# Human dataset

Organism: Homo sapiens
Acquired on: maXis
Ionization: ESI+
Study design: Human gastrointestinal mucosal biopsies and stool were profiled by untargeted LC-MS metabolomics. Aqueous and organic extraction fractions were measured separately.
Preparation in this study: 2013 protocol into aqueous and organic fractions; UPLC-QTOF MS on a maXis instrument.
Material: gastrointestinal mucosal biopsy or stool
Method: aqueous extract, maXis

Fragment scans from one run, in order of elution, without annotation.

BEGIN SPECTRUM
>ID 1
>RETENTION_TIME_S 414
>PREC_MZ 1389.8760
#mass | rel. int.
110.071 | 401
120.078 | 785
129.100 | 360
136.074 | 563
138.053 | 237
141.098 | 322
143.114 | 289
204.080 | 261
244.087 | 237
245.074 | 240
284.119 | 999
365.222 | 265
684.597 | 255
818.169 | 253
END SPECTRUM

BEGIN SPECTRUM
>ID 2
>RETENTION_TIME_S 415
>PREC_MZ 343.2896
#mass | rel. int.
156.990 | 85
172.970 | 91
183.168 | 194
184.197 | 77
187.008 | 85
240.228 | 999
241.230 | 208
245.913 | 83
271.836 | 80
272.932 | 80
277.075 | 80
291.791 | 96
327.815 | 89
341.252 | 83
END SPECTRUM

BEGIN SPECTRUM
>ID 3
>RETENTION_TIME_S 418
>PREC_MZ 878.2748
#mass | rel. int.
110.069 | 278
120.080 | 999
126.052 | 237
129.102 | 740
136.075 | 724
159.090 | 559
169.096 | 214
185.091 | 222
197.129 | 358
201.123 | 265
213.088 | 284
226.119 | 320
243.134 | 285
244.089 | 291
END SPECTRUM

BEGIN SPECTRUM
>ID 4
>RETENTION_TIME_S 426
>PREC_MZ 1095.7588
#mass | rel. int.
110.070 | 539
120.081 | 644
129.102 | 860
130.063 | 348
132.082 | 221
136.075 | 707
159.091 | 999
183.146 | 297
201.124 | 273
213.086 | 318
227.103 | 371
228.133 | 244
284.123 | 255
301.157 | 352
END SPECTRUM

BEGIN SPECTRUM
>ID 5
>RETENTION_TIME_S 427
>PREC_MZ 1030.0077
#mass | rel. int.
110.072 | 266
120.080 | 683
129.102 | 753
130.068 | 484
132.080 | 323
136.076 | 759
159.092 | 999
173.127 | 291
201.124 | 334
213.089 | 270
226.154 | 317
230.112 | 264
235.108 | 335
301.151 | 274
END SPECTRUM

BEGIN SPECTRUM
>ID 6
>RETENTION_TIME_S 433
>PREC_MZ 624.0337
#mass | rel. int.
393.970 | 35
415.972 | 29
455.986 | 29
475.992 | 31
477.987 | 65
540.005 | 134
558.015 | 52
622.029 | 999
624.032 | 30
END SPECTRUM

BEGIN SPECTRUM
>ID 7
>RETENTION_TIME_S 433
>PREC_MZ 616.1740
#mass | rel. int.
132.939 | 77
142.110 | 79
191.009 | 71
367.880 | 73
425.727 | 71
498.147 | 137
540.007 | 82
555.178 | 70
557.162 | 367
558.008 | 73
558.161 | 362
559.166 | 84
614.180 | 97
616.174 | 999
END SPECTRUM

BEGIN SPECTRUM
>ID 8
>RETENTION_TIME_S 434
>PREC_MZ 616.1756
#mass | rel. int.
155.086 | 52
213.936 | 53
269.098 | 53
439.761 | 55
459.912 | 49
497.130 | 57
498.144 | 73
525.129 | 50
557.164 | 510
558.166 | 175
559.165 | 57
592.843 | 51
614.177 | 160
616.175 | 999
END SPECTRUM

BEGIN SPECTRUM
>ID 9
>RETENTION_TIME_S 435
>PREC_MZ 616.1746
#mass | rel. int.
129.101 | 16
227.929 | 17
253.092 | 16
498.152 | 32
499.251 | 16
512.389 | 16
543.149 | 23
555.167 | 31
556.734 | 18
557.161 | 416
558.165 | 169
559.169 | 30
614.177 | 57
616.175 | 999
END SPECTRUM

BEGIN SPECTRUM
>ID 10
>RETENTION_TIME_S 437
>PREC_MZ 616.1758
#mass | rel. int.
483.145 | 8
498.151 | 43
499.154 | 10
543.145 | 15
544.154 | 10
555.166 | 43
556.170 | 19
557.164 | 384
557.242 | 10
558.166 | 141
559.168 | 38
614.181 | 79
616.175 | 999
END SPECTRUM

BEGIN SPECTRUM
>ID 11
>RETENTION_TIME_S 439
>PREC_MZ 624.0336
#mass | rel. int.
393.970 | 38
413.976 | 30
415.972 | 22
455.987 | 35
475.993 | 33
477.989 | 62
540.006 | 133
541.007 | 21
558.017 | 43
622.029 | 999
624.033 | 26
END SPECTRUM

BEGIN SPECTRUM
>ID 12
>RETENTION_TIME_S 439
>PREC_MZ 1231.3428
#mass | rel. int.
120.082 | 468
129.102 | 671
136.076 | 305
138.055 | 432
284.125 | 241
498.140 | 237
571.177 | 313
573.178 | 251
613.169 | 471
615.169 | 808
616.173 | 999
617.172 | 432
857.407 | 234
1231.354 | 322
END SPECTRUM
